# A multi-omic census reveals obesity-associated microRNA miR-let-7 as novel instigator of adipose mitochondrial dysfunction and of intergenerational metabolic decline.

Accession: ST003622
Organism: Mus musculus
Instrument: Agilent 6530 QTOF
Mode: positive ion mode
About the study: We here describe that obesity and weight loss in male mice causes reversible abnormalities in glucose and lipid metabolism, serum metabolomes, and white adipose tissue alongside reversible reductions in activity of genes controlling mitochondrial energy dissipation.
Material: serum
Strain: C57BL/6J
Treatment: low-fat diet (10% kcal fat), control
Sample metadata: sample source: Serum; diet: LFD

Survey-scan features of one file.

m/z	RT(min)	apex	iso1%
520.832	0.88	2.4e3	-
340.932	0.88	1.4e3	-
476.908	0.88	1.1e3	-
544.898	0.88	9.8e2	-
560.871	0.88	6.7e2	-
980.769	0.89	4.0e3	-
531.015	0.89	3.3e3	-
310.913	0.89	3.1e3	-
582.865	0.89	2.6e3	-
463.026	0.89	2.6e3	-
599.000	0.89	2.2e3	-
734.974	0.89	1.8e3	-
122.926	0.89	8.0e2	-
322.888	0.89	1.5e3	-
343.024	0.89	1.1e3	-
764.826	0.89	7.9e2	-
354.896	0.90	3.2e3	-
480.843	0.90	1.9e3	-
400.829	0.90	3.7e3	-
344.866	0.90	3.0e3	-
402.826	0.90	2.9e3	-
148.935	0.90	2.4e3	-
468.812	0.90	2.3e3	-
538.800	0.90	2.2e3	-
470.814	0.90	2.1e3	-
200.042	0.90	2.1e3	-
276.880	0.90	1.8e3	-
427.151	0.90	1.8e3	-
404.821	0.90	1.0e3	-
598.758	0.90	9.4e2	-
666.744	0.90	6.9e2	-
392.796	0.91	2.8e3	-
332.838	0.91	2.1e3	-
334.839	0.91	1.9e3	-
528.768	0.91	1.9e3	-
526.773	0.91	1.8e3	-
458.785	0.91	1.6e3	-
520.739	0.91	1.2e3	-
266.850	0.91	3.2e3	-
264.853	0.91	2.7e3	-
452.752	0.91	1.5e3	-
394.791	0.91	1.4e3	-
576.700	0.91	1.3e3	-
510.710	0.91	1.2e3	-
326.806	0.91	1.2e3	-
634.660	0.91	1.1e3	-
566.671	0.91	1.1e3	-
384.762	0.91	1.1e3	-
210.887	0.91	1.1e3	-
578.693	0.91	1.0e3	-
704.645	0.91	8.6e2	-
636.655	0.91	8.4e2	-
476.760	0.91	8.0e2	-
506.715	0.91	7.6e2	-
588.726	0.91	7.6e2	-
324.809	0.92	2.1e3	-
390.799	0.92	2.0e3	-
322.811	0.92	1.9e3	-
450.754	0.92	1.7e3	-
508.713	0.92	1.6e3	-
112.896	0.92	1.6e3	-
235.057	0.92	1.4e3	-
498.682	0.92	9.2e2	-
624.624	0.92	6.6e2	-
189.160	0.93	2.6e3	-
152.068	0.93	2.2e3	-
442.724	0.93	7.7e2	-
340.784	0.93	7.3e2	-
568.666	0.93	8.5e2	-
179.091	0.93	7.4e2	-
113.021	0.94	4.0e3	-
134.019	0.94	1.0e3	-
225.036	0.94	3.4e3	-
271.039	0.94	1.7e3	-
207.014	0.94	1.2e3	-
98.919	0.95	2.6e3	-
249.001	0.95	1.3e3	-
185.959	0.95	1.1e3	-
81.021	0.95	8.3e2	-
216.834	0.95	6.9e2	-
902.566	0.95	6.6e2	-
198.862	0.95	3.9e3	-
138.906	0.95	3.2e3	-
374.735	0.95	2.5e3	-
258.818	0.95	2.4e3	-
140.903	0.95	2.4e3	-
151.048	0.95	2.1e3	-
152.033	0.95	2.0e3	-
314.781	0.95	1.9e3	-
432.695	0.95	1.7e3	-
312.784	0.95	1.5e3	-
200.860	0.95	1.4e3	-
490.652	0.95	1.3e3	-
370.741	0.95	1.3e3	-
510.816	0.95	1.2e3	-
446.670	0.95	1.2e3	-
287.903	0.95	1.2e3	-
512.815	0.95	1.2e3	-
844.592	0.95	1.1e3	-
488.658	0.95	1.1e3	-
343.867	0.95	1.0e3	-
434.693	0.95	1.0e3	-
212.841	0.95	9.9e2	-
60.081	0.95	9.0e2	-
862.558	0.95	8.9e2	-
134.118	0.95	8.6e2	-
904.542	0.95	8.4e2	-
672.709	0.95	8.0e2	-
167.023	0.95	8.0e2	-
860.577	0.95	7.6e2	-
492.651	0.95	6.8e2	-
392.902	0.95	6.8e2	-
780.446	0.95	6.6e2	-
494.842	0.96	3.8e3	-
177.133	0.96	3.8e3	-
221.186	0.96	3.6e3	-
254.824	0.96	3.2e3	-
102.056	0.96	2.9e3	-
263.011	0.96	2.7e3	-
492.845	0.96	2.5e3	-
164.030	0.96	2.3e3	-
372.738	0.96	2.3e3	-
214.058	0.96	2.2e3	-
496.840	0.96	2.2e3	-
97.029	0.96	1.9e3	-
430.697	0.96	1.9e3	-
74.061	0.96	1.7e3	-
265.112	0.96	1.5e3	-
227.945	0.96	1.2e3	-
550.606	0.96	1.1e3	-
498.837	0.96	1.0e3	-
69.035	0.96	1.0e3	-
390.711	0.96	1.0e3	-
84.044	0.96	9.9e2	-
846.583	0.96	9.5e2	-
306.962	0.96	9.3e2	-
461.776	0.96	9.3e2	-
350.050	0.96	8.2e2	-
552.803	0.96	7.8e2	-
332.750	0.96	7.5e2	-
378.925	0.96	4.0e3	-
320.132	0.96	3.8e3	22
376.929	0.96	3.3e3	-
85.029	0.96	2.7e3	-
127.039	0.96	2.6e3	-
309.133	0.96	2.4e3	-
163.062	0.96	1.9e3	-
126.022	0.96	1.7e3	-
178.057	0.96	1.3e3	-
285.904	0.96	1.2e3	-
166.054	0.96	1.1e3	-
441.075	0.96	1.0e3	-
428.700	0.96	9.7e2	-
345.858	0.96	9.6e2	-
670.714	0.96	8.8e2	-
109.029	0.96	8.2e2	-
376.737	0.96	7.2e2	-
519.735	0.96	7.1e2	-
554.802	0.96	6.8e2	-
550.806	0.96	6.7e2	-
245.075	0.97	3.4e3	-
159.074	0.97	1.7e3	-
322.997	0.97	1.5e3	-
272.794	0.97	1.2e3	-
610.755	0.97	8.8e2	-
343.863	0.97	8.1e2	-
270.797	0.97	7.6e2	-
292.199	0.97	3.1e3	-
258.821	0.97	1.9e3	-
185.097	0.97	1.9e3	-
272.797	0.97	1.3e3	-
370.746	0.97	1.3e3	-
548.613	0.97	1.0e3	-
167.072	0.97	8.4e2	-
125.020	0.98	1.5e3	-
429.090	0.98	1.0e3	-
610.768	0.98	8.6e2	-
331.111	0.98	6.6e2	-
76.076	0.99	1.8e3	-
316.112	0.99	1.4e3	-
380.926	0.99	1.3e3	-
323.218	0.99	1.1e3	-
191.150	0.99	7.5e2	-
612.763	0.99	6.8e2	-
200.069	0.99	2.8e3	-
122.066	0.99	2.5e3	-
301.174	0.99	2.1e3	-
157.096	0.99	1.8e3	-
103.040	0.99	1.5e3	-
449.077	1.00	3.1e3	22
471.058	1.00	2.0e3	-
493.038	1.00	1.5e3	-
515.022	1.00	1.2e3	-
334.121	1.00	1.2e3	-
186.076	1.00	1.1e3	-
176.041	1.00	3.4e3	-
285.129	1.00	3.2e3	22
315.165	1.00	2.7e3	-
445.851	1.00	1.1e3	-
238.990	1.00	9.7e2	-
133.169	1.00	9.5e2	-
533.277	1.01	2.6e3	-
276.120	1.01	2.4e3	-
212.017	1.01	1.5e3	-
160.035	1.01	1.5e3	-
298.100	1.01	1.3e3	-
291.957	1.01	1.2e3	-
365.103	1.01	1.1e3	-
344.986	1.01	9.1e2	-
293.954	1.01	8.0e2	-
235.163	1.01	6.8e2	-
58.066	1.01	1.7e3	-
117.162	1.01	7.2e2	-
104.070	1.02	3.7e3	-
357.248	1.02	1.1e3	-
316.775	1.02	1.1e3	-
212.838	1.02	1.0e3	-
275.952	1.02	8.9e2	-
150.115	1.02	7.3e2	-
270.800	1.02	7.1e2	-
192.084	1.02	6.7e2	-
115.040	1.02	2.1e3	-
244.080	1.02	1.3e3	-
207.144	1.02	1.2e3	-
388.716	1.02	1.1e3	-
214.052	1.02	9.3e2	-
207.017	1.02	9.1e2	-
159.064	1.02	7.7e2	-
277.949	1.02	6.6e2	-
273.048	1.03	1.4e3	-
206.044	1.03	1.3e3	-
380.918	1.03	1.1e3	-
206.892	1.03	9.9e2	-
488.658	1.03	7.2e2	-
668.716	1.03	6.7e2	-
344.981	1.04	1.6e3	-
200.859	1.04	1.2e3	-
209.019	1.04	1.1e3	-
510.814	1.04	9.0e2	-
576.809	1.04	6.9e2	-
257.074	1.04	3.1e3	-
189.157	1.04	1.6e3	-
282.839	1.04	1.0e3	-
106.169	1.04	7.9e2	-
448.664	1.04	7.0e2	-
846.595	1.04	6.7e2	-
380.215	1.05	1.8e3	-
396.211	1.05	1.5e3	-
214.837	1.05	1.3e3	-
367.132	1.05	1.2e3	-
192.031	1.05	9.1e2	-
340.796	1.05	8.6e2	-
159.111	1.05	8.6e2	-
385.122	1.05	8.2e2	-
548.610	1.05	7.9e2	-
460.903	1.05	6.9e2	-
184.090	1.05	1.9e3	-
280.842	1.05	1.6e3	-
188.127	1.05	1.4e3	-
323.000	1.05	1.4e3	-
432.691	1.05	1.3e3	-
518.860	1.05	1.1e3	-
347.026	1.05	9.9e2	-
247.130	1.05	9.8e2	-
197.095	1.05	8.9e2	-
216.921	1.05	8.3e2	-
232.140	1.05	8.1e2	-
98.062	1.05	8.0e2	-
266.140	1.05	7.6e2	-
254.825	1.06	2.1e3	-
129.079	1.06	2.1e3	-
224.874	1.06	1.0e3	-
238.854	1.06	9.5e2	-
155.056	1.06	2.2e3	-
180.896	1.06	1.4e3	-
398.756	1.06	9.1e2	-
432.014	1.06	7.7e2	-
190.143	1.07	3.2e3	-
120.987	1.07	2.4e3	-
178.122	1.07	1.0e3	-
316.776	1.07	1.0e3	-
456.712	1.07	9.2e2	-
134.032	1.07	8.7e2	-
246.105	1.07	8.3e2	-
338.797	1.07	6.7e2	-
180.123	1.07	4.0e3	-
222.881	1.07	2.3e3	-
402.941	1.07	2.0e3	-
282.836	1.07	1.3e3	-
247.022	1.07	1.1e3	-
404.939	1.07	9.9e2	-
520.855	1.07	8.4e2	-
380.926	1.07	8.0e2	-
390.707	1.07	7.9e2	-
369.007	1.07	7.8e2	-
238.858	1.07	7.5e2	-
296.812	1.07	7.0e2	-
191.041	1.08	3.0e3	-
119.016	1.08	2.0e3	-
152.030	1.08	1.0e3	-
271.040	1.09	1.7e3	-
216.925	1.09	9.4e2	-
150.112	1.09	2.6e3	-
224.130	1.09	9.6e2	-
134.116	1.09	9.1e2	-
186.074	1.09	8.7e2	-
176.111	1.10	2.2e3	-
259.092	1.10	1.3e3	-
625.865	1.10	1.1e3	-
567.906	1.10	1.0e3	-
178.065	1.10	7.0e2	-
225.035	1.10	3.4e3	-
511.982	1.10	2.0e3	-
533.964	1.10	1.8e3	30
490.002	1.10	1.5e3	-
484.276	1.10	1.2e3	-
591.926	1.10	1.1e3	-
142.046	1.10	1.1e3	-
649.873	1.10	9.6e2	-
507.951	1.11	3.0e3	-
90.977	1.11	2.5e3	-
572.098	1.11	2.1e3	-
451.991	1.11	2.0e3	-
509.947	1.11	1.9e3	-
271.088	1.11	1.6e3	-
761.082	1.11	1.5e3	38
739.097	1.11	1.5e3	-
717.115	1.11	1.4e3	-
465.969	1.11	1.1e3	-
529.935	1.11	1.1e3	-
471.974	1.11	8.6e2	-
142.049	1.11	8.5e2	-
523.931	1.11	8.3e2	-
531.926	1.11	7.8e2	-
212.104	1.11	3.3e3	16
509.950	1.11	1.5e3	-
414.018	1.11	1.4e3	-
194.118	1.11	1.1e3	-
565.913	1.11	9.5e2	-
217.115	1.11	8.6e2	-
229.119	1.12	3.9e3	-
107.089	1.12	1.6e3	-
65.019	1.12	1.6e3	-
170.091	1.12	1.6e3	-
162.985	1.12	1.2e3	-
450.992	1.12	1.1e3	-
695.135	1.12	9.0e2	-
165.012	1.12	1.8e3	-
402.944	1.13	1.2e3	-
187.104	1.13	9.4e2	-
265.131	1.13	7.9e2	-
136.060	1.13	4.0e3	-
282.049	1.13	2.3e3	-
357.153	1.13	2.0e3	-
174.087	1.13	1.4e3	-
924.022	1.13	1.0e3	-
959.966	1.13	9.2e2	-
178.119	1.13	7.6e2	-
487.178	1.14	2.1e3	-
247.164	1.14	1.8e3	-
231.166	1.14	1.7e3	-
158.963	1.14	1.5e3	-
548.037	1.14	1.2e3	-
375.163	1.14	1.1e3	-
277.106	1.14	1.0e3	-
255.938	1.14	6.8e2	-
192.032	1.15	3.5e3	-
174.148	1.15	2.5e3	-
393.022	1.15	2.3e3	-
156.075	1.15	2.3e3	-
924.014	1.15	9.1e2	-
224.127	1.15	7.1e2	-
342.907	1.15	1.6e3	-
564.029	1.15	1.1e3	-
260.930	1.15	1.0e3	-
358.883	1.15	7.2e2	-
449.079	1.15	7.2e2	-
258.934	1.16	3.2e3	-
381.039	1.16	2.3e3	-
185.040	1.16	1.7e3	-
178.125	1.16	1.3e3	-
274.913	1.16	1.3e3	-
512.977	1.16	1.3e3	-
180.897	1.16	1.1e3	-
150.998	1.16	7.9e2	-
527.977	1.16	7.5e2	-
298.944	1.16	2.6e3	-
194.968	1.16	2.5e3	-
378.955	1.16	2.0e3	-
375.054	1.16	1.2e3	-
163.059	1.16	9.2e2	-
571.005	1.16	9.0e2	-
325.988	1.16	8.3e2	-
490.995	1.16	7.1e2	-
430.014	1.16	6.7e2	-
157.011	1.17	2.7e3	-
320.930	1.17	2.3e3	-
152.054	1.17	1.8e3	-
358.113	1.17	1.4e3	-
387.042	1.17	1.3e3	-
